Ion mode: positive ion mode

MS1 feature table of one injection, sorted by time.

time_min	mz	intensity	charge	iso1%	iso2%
2.21	400.197	1.8e4	1	27	-
2.21	235.119	9.8e3	-	-	-
2.21	291.115	9.6e3	-	-	-
2.21	516.762	7.0e3	1	28	-
2.22	203.066	2.7e4	1	8	-
2.22	429.576	2.5e4	-	-	-
2.22	253.131	1.9e4	-	-	-
2.22	132.102	1.8e4	-	-	-
2.22	186.558	1.2e4	-	-	-
2.22	254.135	1.1e4	-	-	-
2.22	429.912	9.6e3	-	-	-
2.22	195.564	9.1e3	-	-	-
2.22	643.358	8.5e3	-	-	-
2.22	372.107	8.1e3	-	-	-
2.22	195.062	6.6e3	-	-	-
2.22	173.080	6.1e3	-	-	-
2.22	403.558	5.8e3	-	-	-
2.22	322.186	5.3e3	2	39	-
2.22	593.327	2.3e4	1	30	-
2.22	446.258	2.2e4	-	-	-
2.22	482.759	9.8e3	-	-	-
2.22	615.309	4.6e3	-	-	-
2.23	630.343	2.1e4	1	27	-
2.23	256.459	1.8e4	3	46	-
2.23	213.157	1.1e4	-	-	-
2.23	336.154	8.2e3	-	-	-
2.23	491.727	6.5e3	2	51	-
2.23	356.205	1.5e4	2	37	-
2.23	213.161	1.2e4	-	-	-
2.23	366.712	7.5e3	-	-	-
2.23	491.732	6.9e3	-	-	-
2.23	376.195	6.1e3	2	41	-
2.23	344.178	5.1e3	-	-	-
2.23	185.163	5.0e3	-	-	-
2.24	302.195	1.7e4	-	-	-
2.24	485.359	9.9e3	1	28	-
2.24	374.548	9.2e3	-	-	-
2.24	344.183	5.6e3	-	-	-
2.24	606.316	1.5e4	2	54	-
2.24	404.551	9.0e3	3	61	-
2.24	546.786	8.2e3	2	59	-
2.26	303.163	8.6e3	-	-	-
2.26	273.955	6.2e3	-	-	-
2.26	480.260	1.5e4	2	47	-
2.26	403.878	1.3e4	3	74	-
2.26	536.801	8.8e3	-	-	-
2.26	605.308	7.1e3	2	61	-
2.26	558.036	6.1e3	2	41	-
2.26	293.683	5.4e3	-	-	-
2.26	314.207	5.1e3	-	-	-
2.26	616.299	5.0e3	2	63	-
2.26	239.966	4.9e3	-	-	-
2.26	300.190	4.8e3	-	-	-
2.27	536.808	7.7e3	-	-	-
2.27	270.191	6.0e3	-	-	-
2.27	557.779	5.0e3	2	92	-
2.27	303.412	4.7e3	-	-	-
2.27	330.193	1.0e4	-	-	-
2.27	272.933	5.3e3	-	-	-
2.28	400.226	3.0e4	2	44	-
2.28	332.217	1.2e4	-	-	-
2.28	476.756	5.0e3	2	60	-
2.28	290.171	2.2e4	-	-	-
2.28	159.075	1.1e4	-	-	-
2.28	523.683	8.5e3	-	-	-
2.28	523.883	5.6e3	-	-	-
2.28	459.287	4.8e3	2	52	-
2.29	500.922	1.9e4	3	82	-
2.29	555.793	7.9e3	2	59	-
2.29	207.113	7.7e3	-	-	-
2.29	370.864	7.1e3	-	-	-
2.29	523.484	6.0e3	-	-	-
2.29	397.709	5.9e3	-	-	-
2.29	359.658	2.1e4	2	31	-
2.29	359.877	7.4e3	-	-	-
2.29	464.268	5.4e3	-	-	-
2.30	136.062	2.0e4	-	-	-
2.30	392.707	1.5e4	-	-	-
2.30	239.149	1.0e4	-	-	-
2.30	392.957	9.9e3	-	-	-
2.30	320.077	7.7e3	-	-	-
2.30	314.365	6.7e3	-	-	-
2.30	314.568	5.4e3	-	-	-
2.30	330.201	1.9e4	-	-	-
2.30	523.269	5.7e3	-	-	-
2.30	570.813	5.6e3	2	114	-
2.31	142.976	2.0e4	-	-	-
2.31	375.187	2.0e4	-	-	-
2.31	347.694	1.7e4	-	-	-
2.31	494.008	1.1e4	2	65	-
2.31	400.465	8.9e3	2	45	-
2.31	571.061	7.9e3	-	-	-
2.31	463.250	7.6e3	3	65	-
2.31	347.944	6.7e3	-	-	-
2.31	439.224	6.1e3	-	-	-
2.31	544.059	4.9e3	-	-	-
2.31	395.411	4.8e3	-	-	-
2.31	549.293	4.8e3	-	-	-
2.31	494.258	1.1e4	-	-	-
2.31	393.970	8.9e3	-	-	-
2.31	331.199	5.1e3	-	-	-
2.31	428.227	4.7e3	3	67	-
2.32	334.139	1.4e4	-	-	-
2.32	394.224	9.1e3	-	-	-
2.32	551.560	7.5e3	-	-	-
2.32	453.582	6.7e3	3	68	-
2.32	453.911	5.3e3	-	-	-
2.32	217.080	2.4e4	-	-	-
2.32	537.788	1.2e4	2	65	-
2.32	524.957	8.1e3	3	89	-
2.32	447.989	6.6e3	-	-	-
2.32	551.307	5.4e3	2	75	-
2.32	202.571	4.9e3	-	-	-
2.32	629.364	4.7e3	-	-	-
2.33	217.083	2.1e4	-	-	-
2.33	346.220	9.1e3	-	-	-
2.33	369.215	7.4e3	-	-	-
2.33	293.651	6.2e3	-	-	-
2.33	370.159	5.9e3	-	-	-
2.33	596.983	5.2e3	3	100	-
2.33	380.718	5.2e3	-	-	-
2.33	289.049	3.4e4	-	-	-
2.33	680.358	2.2e4	1	35	-
2.33	447.134	2.1e4	-	-	-
2.33	243.184	1.8e4	-	-	-
2.33	306.039	1.4e4	-	-	-
2.33	702.344	9.2e3	1	31	-
2.33	341.013	7.2e3	-	-	-
2.34	130.064	3.2e4	-	-	-
2.34	243.044	1.7e4	-	-	-
2.34	160.076	1.7e4	-	-	-
2.34	91.054	1.0e4	-	-	-
2.34	284.071	9.5e3	-	-	-
2.34	438.584	7.8e3	3	68	-
2.34	373.002	7.5e3	-	-	-
2.34	586.291	4.9e3	-	-	-
2.34	365.182	2.1e4	2	36	-
2.34	389.202	1.5e4	-	-	-
2.34	400.197	9.0e3	1	35	-
2.34	590.322	5.2e3	-	-	-
2.35	261.143	2.2e4	-	-	-
2.35	621.857	1.5e4	1	27	-
2.35	318.165	8.1e3	-	-	-
2.35	515.780	7.3e3	2	53	-
2.35	416.248	1.5e4	2	34	-
2.35	366.185	1.3e4	3	50	-
2.35	376.174	1.2e4	-	-	-
2.35	548.771	6.0e3	-	-	-
2.35	427.556	5.8e3	3	70	-
2.36	325.519	1.9e4	3	52	-
2.36	487.773	1.5e4	2	55	-
2.36	391.205	5.5e3	-	-	-
2.37	321.863	6.6e3	3	67	-
2.37	338.170	4.7e3	-	-	-
2.37	273.955	4.6e3	-	-	-
2.37	410.227	1.6e4	-	-	-
2.37	378.639	6.7e3	2	47	-
2.37	405.603	6.6e3	-	-	-
2.37	367.655	5.9e3	-	-	-
2.37	395.156	5.3e3	-	-	-
2.37	272.933	4.8e3	-	-	-
2.37	467.694	4.7e3	-	-	-
2.38	297.169	3.0e4	1	8	-
2.38	441.332	1.0e4	1	24	-
2.38	221.169	8.1e3	-	-	-
2.38	486.669	8.1e3	-	-	-
2.38	577.266	6.4e3	-	-	-
2.38	258.087	5.5e3	3	39	-
2.38	558.279	5.3e3	-	-	-
2.38	475.254	2.1e4	2	50	-
2.38	304.185	2.0e4	1	13	-
2.38	633.339	1.5e4	3	96	-
2.38	173.091	8.2e3	-	-	-
2.38	263.101	6.7e3	-	-	-
2.38	484.742	6.0e3	2	57	-
2.38	484.991	5.8e3	-	-	-
2.38	286.175	5.1e3	-	-	-
2.38	476.002	4.7e3	-	-	-
2.39	431.035	2.6e4	-	-	-
2.39	538.540	2.6e4	2	35	-
2.39	538.290	2.4e4	2	70	-
2.39	546.937	2.3e4	3	92	-
2.39	475.501	2.0e4	-	-	-
2.39	430.836	2.0e4	-	-	-
2.39	332.180	1.7e4	1	14	-
2.39	431.236	1.7e4	-	-	-
2.39	410.716	1.5e4	-	-	-
2.39	401.726	1.5e4	-	-	-
2.39	633.330	1.3e4	3	110	-
2.39	528.617	8.7e3	3	90	-
2.39	548.277	8.6e3	-	-	-
2.39	235.106	8.3e3	-	-	-
2.39	431.437	7.8e3	-	-	-
2.39	457.587	7.6e3	3	44	-
2.39	438.627	7.4e3	-	-	-
2.39	658.835	7.3e3	2	78	-
2.39	547.778	6.6e3	-	-	-
2.39	314.170	6.5e3	-	-	-
2.39	166.086	5.7e3	-	-	-
2.39	432.253	5.6e3	3	69	-
